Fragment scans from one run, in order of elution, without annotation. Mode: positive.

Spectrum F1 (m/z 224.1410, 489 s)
79.0538 8
83.0857 2
91.0537 2
93.0696 30
99.9706 5
100.1124 7
101.9509 12
102.0918 4
121.0650 28
141.9340 3
143.1164 5
165.0553 100
166.0582 12
182.9603 3

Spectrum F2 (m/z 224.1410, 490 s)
58.0649 3
60.0834 3
79.0551 4
91.0536 3
93.0710 26
100.1117 6
101.9519 6
119.0505 4
121.0659 25
137.9620 2
141.9352 4
142.9749 3
165.0549 100
166.0601 10

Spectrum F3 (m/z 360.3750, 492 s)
91.0559 57
129.0165 9
131.0935 8
207.2149 7
233.2276 6
261.8989 9
268.3024 100
269.3040 18
286.1111 8
319.1484 18
319.2268 25
320.1603 12
320.2305 12
321.1508 7

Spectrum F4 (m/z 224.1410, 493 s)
77.0381 2
79.0509 4
79.0583 3
91.0552 4
93.0703 29
99.9708 2
100.1140 5
101.9501 7
119.0519 3
121.0660 24
137.9643 3
138.9725 4
165.0555 100
166.0603 9

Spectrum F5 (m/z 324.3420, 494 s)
95.0874 100
284.2981 95

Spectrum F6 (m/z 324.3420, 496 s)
283.2296 39
284.2977 100

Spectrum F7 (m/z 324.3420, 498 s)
83.0891 23
105.0362 16
107.0130 25
109.1032 19
135.1147 13
166.0932 13
169.0652 13
233.0402 13
249.1246 12
279.2431 13
282.2242 19
284.2910 100
285.1692 29
285.2948 29

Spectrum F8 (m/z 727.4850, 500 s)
727.3792 1
727.4604 100
727.5439 1

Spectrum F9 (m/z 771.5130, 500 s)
184.0744 100
185.0785 3
754.5602 3
755.5821 2
756.5549 37
757.5593 7

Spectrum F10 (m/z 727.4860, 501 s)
89.0597 59
689.3436 100
711.5560 57

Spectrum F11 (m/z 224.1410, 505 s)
58.0656 3
79.0551 6
91.0529 3
93.0708 29
94.0727 3
100.1115 5
101.9509 4
119.0462 3
121.0656 32
122.0714 3
137.9655 4
165.0556 100
166.0564 7
182.9616 2

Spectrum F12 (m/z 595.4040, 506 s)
89.0592 33
133.0862 37
177.1139 23
403.1701 17
499.0927 20
579.4833 100
580.4896 20

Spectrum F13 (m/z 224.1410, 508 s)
60.0815 4
79.0556 11
80.0576 5
91.0534 3
93.0705 24
94.0750 3
100.1120 5
101.9526 6
102.9213 2
121.0657 30
165.0547 100
166.0585 9

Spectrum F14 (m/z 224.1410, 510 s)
58.0659 5
60.0818 6
79.0548 8
91.0522 4
93.0700 31
99.9717 2
100.1101 7
101.9501 4
119.0515 4
121.0649 34
122.0694 5
165.0558 100
166.0591 8

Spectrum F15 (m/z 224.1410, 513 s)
58.0663 3
79.0561 7
91.0556 7
93.0710 32
99.9688 2
100.1124 7
119.0502 6
121.0660 34
122.0667 4
141.9346 4
143.1169 2
165.0562 100
166.0606 13
182.9621 3

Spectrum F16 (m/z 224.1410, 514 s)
58.0624 2
60.0804 5
79.0544 5
93.0702 33
99.9688 3
100.1139 4
101.9496 5
119.0501 6
121.0645 28
137.9568 3
137.9677 3
141.9396 2
165.0559 100
166.0580 8

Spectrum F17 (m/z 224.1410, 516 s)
58.0643 4
60.0802 4
79.0543 6
93.0699 33
94.0765 4
100.1107 5
101.9513 3
119.0511 5
121.0659 24
122.0704 3
138.9765 3
165.0550 100
166.0580 8
182.9618 3

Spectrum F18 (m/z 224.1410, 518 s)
58.0653 4
60.0784 3
79.0550 6
91.0544 4
93.0706 32
94.0732 4
100.1124 4
101.9514 4
119.0496 5
121.0660 34
122.0703 3
165.0553 100
166.0601 9
167.0612 3

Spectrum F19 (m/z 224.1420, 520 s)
79.0421 3
79.0579 2
91.0568 5
93.0709 30
95.0529 3
99.9707 4
101.9502 3
119.0485 4
121.0648 37
122.0692 3
137.9652 3
165.0557 100
166.0590 8
182.9622 3

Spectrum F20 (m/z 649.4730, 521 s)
184.0758 69
355.1868 99
371.1640 100
634.5723 59

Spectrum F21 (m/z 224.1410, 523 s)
58.0644 3
79.0541 7
93.0706 29
94.0739 3
100.1097 5
100.1200 2
101.9526 3
119.0502 4
121.0653 25
122.0688 3
143.1181 2
165.0562 100
166.0609 7
182.9635 2

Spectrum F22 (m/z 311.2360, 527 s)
71.0915 14
85.1018 13
91.0534 15
97.0658 15
98.0958 14
105.0709 21
108.0291 13
149.0255 39
156.9786 14
187.1174 32
198.9650 13
268.2611 35
270.2731 26
311.2350 100

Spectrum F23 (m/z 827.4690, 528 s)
425.2148 100
425.3537 2
426.2169 20
427.2235 5

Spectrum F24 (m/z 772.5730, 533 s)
184.0738 100
185.0726 4
185.0819 3
195.0058 4
754.5366 21
755.5385 11
756.5513 22
757.5584 8
758.5697 3

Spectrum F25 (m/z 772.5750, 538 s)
184.0740 100
185.0759 4
754.5369 26
755.5453 17
756.5585 17
757.5582 7
758.5692 2

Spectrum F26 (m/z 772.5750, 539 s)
184.0738 100
185.0766 6
754.5352 31
755.5406 18
756.5521 18
757.5519 6
758.5616 2

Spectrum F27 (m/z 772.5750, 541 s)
184.0739 100
185.0769 5
754.5356 32
755.5183 5
755.5477 14
756.5557 18
757.5507 6
757.5812 3

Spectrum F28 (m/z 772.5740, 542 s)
184.0738 100
185.0756 5
195.0049 2
754.5346 36
755.5387 17
755.5864 3
756.5496 18
757.5527 6
758.5604 2

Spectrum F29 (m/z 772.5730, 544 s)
184.0738 100
185.0770 8
754.5345 34
755.5415 19
756.5494 20
757.5627 7
758.5453 3

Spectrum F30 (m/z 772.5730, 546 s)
133.0853 3
184.0737 100
185.0763 6
195.0013 2
754.5345 36
755.5383 16
756.5498 16
757.5488 5
758.5714 2

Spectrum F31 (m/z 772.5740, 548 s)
184.0736 100
185.0767 5
195.0019 2
754.5340 35
755.5397 17
756.5511 18
757.5552 8
758.5814 3

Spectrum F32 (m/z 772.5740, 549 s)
184.0737 100
185.0768 7
195.0010 2
754.5349 32
755.5402 14
756.5516 19
757.5560 6

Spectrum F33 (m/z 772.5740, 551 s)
184.0742 100
185.0748 5
195.0008 2
733.3575 3
754.5344 31
755.5407 15
756.5511 18
757.5673 5
758.5732 3

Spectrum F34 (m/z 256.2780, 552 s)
69.0709 17
74.0597 27
88.0772 100
102.0928 47
116.1042 59
117.1115 19
130.1175 21
135.1148 17
136.9323 39
178.1227 17
185.9448 21
187.1911 24
237.0539 18
240.2675 34

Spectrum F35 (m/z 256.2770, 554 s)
58.0625 18
74.0601 16
88.0775 100
93.0735 15
102.0933 35
123.1165 23
135.1186 24
136.9326 71
136.9426 12
142.1268 12
199.1370 13
210.9318 15
240.2528 19
240.2642 57

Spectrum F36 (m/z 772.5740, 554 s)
184.0738 100
185.0746 5
195.0026 2
754.5399 24
755.5425 13
756.5480 20
757.5548 7
758.5725 2

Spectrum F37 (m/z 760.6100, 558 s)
184.0740 100
185.0771 8
719.3396 2

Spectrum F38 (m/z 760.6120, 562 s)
184.0744 100
185.0766 7
719.3401 3

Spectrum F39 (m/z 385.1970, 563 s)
105.0698 96
123.1129 39
247.2415 56
248.8826 28
266.8806 34
282.8470 35
324.3258 100
325.3293 31
334.3230 31
343.1323 29
366.3357 32
366.3577 42
367.3341 67
368.3912 36

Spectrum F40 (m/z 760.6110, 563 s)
184.0739 100
185.0761 6
719.3285 3

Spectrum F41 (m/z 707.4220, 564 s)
706.4897 1
706.5266 1
707.3079 1
707.3980 100
707.4930 5

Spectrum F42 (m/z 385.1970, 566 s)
105.0670 39
109.0932 19
109.1037 12
121.0976 12
145.1051 10
149.0224 33
191.1714 31
262.8908 16
266.0715 16
324.3253 100
324.3505 13
325.3289 14
366.3420 22
368.3831 15

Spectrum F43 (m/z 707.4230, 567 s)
706.5164 2
707.3970 100
707.4893 5

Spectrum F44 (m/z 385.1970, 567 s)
102.0497 18
105.0718 85
149.0191 40
164.9319 17
200.2398 19
283.2668 31
317.2635 18
324.3236 100
325.2845 18
343.1283 17
348.2632 24
367.3468 18
368.3839 50

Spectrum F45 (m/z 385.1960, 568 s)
75.9288 24
85.1013 30
105.0717 48
139.9411 27
149.0247 40
249.7979 22
296.1060 21
324.3235 100
325.3262 32
343.1272 23
367.3306 22
368.3819 25

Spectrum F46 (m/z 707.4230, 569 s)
706.3758 1
706.5071 4
707.1362 1
707.3098 1
707.3976 100
707.4939 7
707.5326 1
707.6133 1

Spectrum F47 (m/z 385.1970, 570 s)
69.0675 24
95.0847 26
101.0608 34
105.0700 73
106.9050 24
129.0601 43
181.1683 25
184.0784 32
283.2586 29
324.3234 100
325.3228 32
367.3329 32
371.1165 23

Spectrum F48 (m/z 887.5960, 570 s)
288.0355 2
385.1782 4
527.1161 2
575.2673 6
591.2587 18
592.2515 5
607.2480 7
608.2589 22
609.2696 100
610.2743 30
611.2692 10
747.3740 4
870.5574 4

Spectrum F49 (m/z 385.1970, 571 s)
71.0866 24
105.0724 53
111.0418 18
119.0935 31
129.0542 26
149.0272 33
164.9276 24
256.7579 17
283.2666 23
292.7200 18
324.3276 100
343.1363 21
345.3015 28
368.3869 47

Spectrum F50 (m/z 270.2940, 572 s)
57.0706 5
71.0849 10
158.1546 100
159.1628 7
228.2355 10
255.2295 6

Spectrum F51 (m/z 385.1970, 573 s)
105.0717 34
109.1014 25
115.0385 22
120.0700 20
149.0212 23
164.9301 31
170.9927 31
184.0711 19
247.2417 46
291.1274 20
324.3275 100
343.1302 34
343.1539 23
368.3826 39

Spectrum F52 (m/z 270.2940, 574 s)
57.0695 3
71.0854 15
158.1548 100
159.1591 9
228.2292 3

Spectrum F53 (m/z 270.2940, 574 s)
57.0700 3
71.0863 14
158.1549 100
159.1578 11

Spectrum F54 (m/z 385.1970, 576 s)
95.0859 33
105.0640 21
105.0723 66
160.0921 34
164.9297 18
247.2362 19
297.2633 21
324.3261 100
329.1139 20
343.1270 31
344.2960 21
367.3354 18
368.3860 27

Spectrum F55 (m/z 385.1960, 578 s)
105.0680 32
109.1038 31
125.0632 26
164.9317 65
180.0916 28
269.2474 27
324.3238 100
325.3332 51
326.3315 28
345.2020 26
366.3666 26
367.2338 34
367.3372 32
368.3951 28

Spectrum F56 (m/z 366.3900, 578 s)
164.9335 2
284.2939 100
285.2985 26
286.3045 3
324.3268 9
326.9668 5
327.0813 4

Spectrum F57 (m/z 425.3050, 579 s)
301.1420 5
315.1206 6
365.1909 15
385.1779 100
386.1807 20
387.1727 9

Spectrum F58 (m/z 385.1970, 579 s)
100.0745 27
100.1085 25
105.0707 40
111.0401 26
129.0573 24
149.0224 24
164.9321 62
164.9411 24
266.8785 28
268.1061 30
324.3245 100
343.1315 28
345.1159 24
345.2118 33

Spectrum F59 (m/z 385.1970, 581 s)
109.1025 25
129.0563 30
142.9335 28
149.0237 100
164.9315 99
167.0385 26
247.2440 33
259.1352 24
324.3277 86
325.3257 28
343.1345 54
366.3311 29
367.3353 29
368.3412 24

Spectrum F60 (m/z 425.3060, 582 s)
281.1357 3
301.1419 7
315.1198 10
343.1320 3
365.1924 16
366.1955 4
385.1783 100
386.1819 23
387.1736 9

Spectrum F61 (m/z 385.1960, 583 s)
105.0726 38
142.9490 32
149.0220 100
164.9306 47
324.3266 77
324.3429 22
325.3336 35
338.3452 23
343.1346 28
366.2922 23
366.3359 92
367.3441 33
368.4020 22
369.3851 29

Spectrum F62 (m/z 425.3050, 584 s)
301.1411 4
315.1188 6
343.1344 4
365.1924 16
366.1964 3
385.1781 100
386.1804 20
387.1768 6

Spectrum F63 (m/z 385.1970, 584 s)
95.0864 17
105.0691 15
107.9673 27
149.0210 38
164.9312 63
324.3253 100
325.3141 20
343.1254 33
343.1467 24
344.1343 38
345.1236 20
345.2382 25
366.3335 27
370.9934 20

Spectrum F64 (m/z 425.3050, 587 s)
281.1353 2
301.1401 4
315.1224 2
343.1358 3
365.1928 15
366.2012 4
385.1790 100
386.1815 20
387.1778 7

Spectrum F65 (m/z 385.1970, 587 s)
100.0775 20
105.0695 68
142.9481 28
149.0240 19
162.9170 18
164.9289 48
180.9072 27
181.1165 23
247.2447 24
266.8765 20
324.3266 100
343.1343 66
344.1364 24
366.3365 29

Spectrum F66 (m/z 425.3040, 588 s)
301.1406 3
315.1184 2
343.1327 5
365.1938 11
366.1949 3
383.2376 8
384.2423 4
385.1780 100
385.2389 3
386.1808 26
387.1759 6

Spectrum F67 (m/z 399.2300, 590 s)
57.0698 20
100.0762 23
156.1389 100
199.0756 27
243.0726 51
283.2641 28
296.2948 30
299.1620 22
300.1432 30
357.1482 36
358.1514 27

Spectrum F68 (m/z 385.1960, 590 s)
105.0723 48
107.9680 27
142.9505 80
149.0214 36
164.9307 63
273.1750 36
296.2535 23
297.2812 27
324.3123 24
324.3311 48
325.3277 25
326.9695 22
343.1380 100
344.1312 46

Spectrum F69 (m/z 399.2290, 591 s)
57.0692 22
156.1392 100
199.0759 56
243.0721 46
283.2648 38
296.2946 35
299.1632 38
300.1403 41
311.2940 22
357.1481 36
358.1447 21

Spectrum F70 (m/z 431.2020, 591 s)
71.0861 19
85.1010 19
149.0229 22
156.1384 46
210.0935 30
243.0728 100
244.0805 74
311.2961 26
321.1447 13
332.1145 18
355.2819 17
367.2402 57
368.2419 15
393.2972 19

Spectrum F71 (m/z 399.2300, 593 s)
57.0704 27
83.0854 20
101.0956 17
156.1390 51
199.0729 100
243.0720 32
283.2661 50
296.2954 43
299.1644 47
300.1440 26
311.2958 31
357.1447 65
358.1509 34
359.1504 23

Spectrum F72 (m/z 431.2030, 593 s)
71.0860 35
85.1012 40
149.0244 60
156.1372 35
210.0908 33
243.0721 100
244.0783 53
311.2922 36
312.3035 19
321.1438 42
355.2796 46
367.2253 20
367.2400 54
393.2993 54

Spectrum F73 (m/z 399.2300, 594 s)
156.1402 51
164.9295 14
171.1380 25
185.0807 25
199.0727 100
243.0690 22
283.2633 61
296.2960 36
299.1595 28
300.1419 16
311.3007 21
312.3019 16
357.1472 97
358.1500 52

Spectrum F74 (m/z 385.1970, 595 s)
95.0866 41
105.0738 36
107.9671 40
142.9510 40
149.0226 33
164.9280 61
281.0532 52
301.2170 90
302.2148 39
324.3224 100
324.3347 65
343.1292 99
344.1327 52
366.3370 44

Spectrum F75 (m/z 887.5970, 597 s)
455.3075 2
575.2678 3
591.2621 21
592.2669 8
607.2594 4
608.2626 19
609.2701 100
610.2751 40
611.2759 8
869.5632 3
870.5528 4
885.5445 3

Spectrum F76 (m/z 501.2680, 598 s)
123.1125 12
142.9487 26
164.9307 16
315.1798 11
385.1795 100
459.2691 11
459.3068 13
461.1898 19
461.3333 11
461.3793 12
463.1908 29
463.3391 19
463.3705 14
487.1247 14

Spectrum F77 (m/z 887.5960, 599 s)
457.2968 2
575.2698 5
591.2574 20
592.2603 9
593.2790 3
607.2585 5
608.2595 24
609.2692 100
610.2708 37
611.2772 9
612.2694 3
791.4852 3
869.5563 6
870.5675 4

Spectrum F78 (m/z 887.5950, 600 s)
549.2468 3
591.2580 21
592.2574 9
607.2518 7
608.2616 18
609.2698 100
610.2730 34
611.2762 11
791.4804 3
869.5701 2
870.5511 3

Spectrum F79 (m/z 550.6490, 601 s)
239.2399 27
313.1810 100
385.1819 83

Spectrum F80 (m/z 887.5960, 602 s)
575.2673 3
591.2595 20
592.2614 10
607.2462 5
608.2622 15
609.2707 100
610.2699 36
611.2804 10
629.4740 4
869.5551 6
885.5759 3

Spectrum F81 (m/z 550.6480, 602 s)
239.2372 32
313.1803 100
371.1615 21
385.1767 58

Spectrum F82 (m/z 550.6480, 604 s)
313.1809 100
371.1561 17
385.1779 38

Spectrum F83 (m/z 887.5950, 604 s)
591.2573 23
592.2671 8
593.2649 4
607.2473 5
608.2603 21
609.2692 100
610.2716 39
611.2703 8
869.5598 6
870.5624 4
885.5499 3

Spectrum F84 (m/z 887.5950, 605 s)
591.2597 20
592.2640 7
593.2618 3
607.2513 6
608.2583 19
609.2708 100
610.2736 46
611.2747 11
629.4698 3
828.5464 3
869.5574 7

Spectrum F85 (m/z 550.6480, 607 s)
313.1803 100
371.1612 18
385.1806 37
511.4945 19
535.4584 22

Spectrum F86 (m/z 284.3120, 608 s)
71.0850 40
88.0757 100
102.0914 61
116.1085 34
240.2318 48
268.9825 36

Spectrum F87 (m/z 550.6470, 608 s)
313.1796 100
371.1638 14
385.1780 28

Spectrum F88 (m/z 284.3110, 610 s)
88.0769 100
102.0924 75
164.9315 59
240.2303 71

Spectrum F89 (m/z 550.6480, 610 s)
89.0607 14
133.0883 13
239.2339 9
313.1818 100
314.1842 10
371.1581 15
385.1777 28

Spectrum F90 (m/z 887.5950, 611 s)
457.2841 3
575.2620 3
591.2591 20
592.2612 7
607.2544 3
608.2645 19
609.2691 100
610.2731 33
611.2706 10
869.5550 5
870.5552 3

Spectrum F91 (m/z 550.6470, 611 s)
133.0871 9
239.2369 7
313.1821 100
314.1873 9
371.1614 14
385.1793 13

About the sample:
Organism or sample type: Camellia sinensis
Material: green tea
Study: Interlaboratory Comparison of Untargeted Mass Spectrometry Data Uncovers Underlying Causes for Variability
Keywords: natural products, green tea, comparison
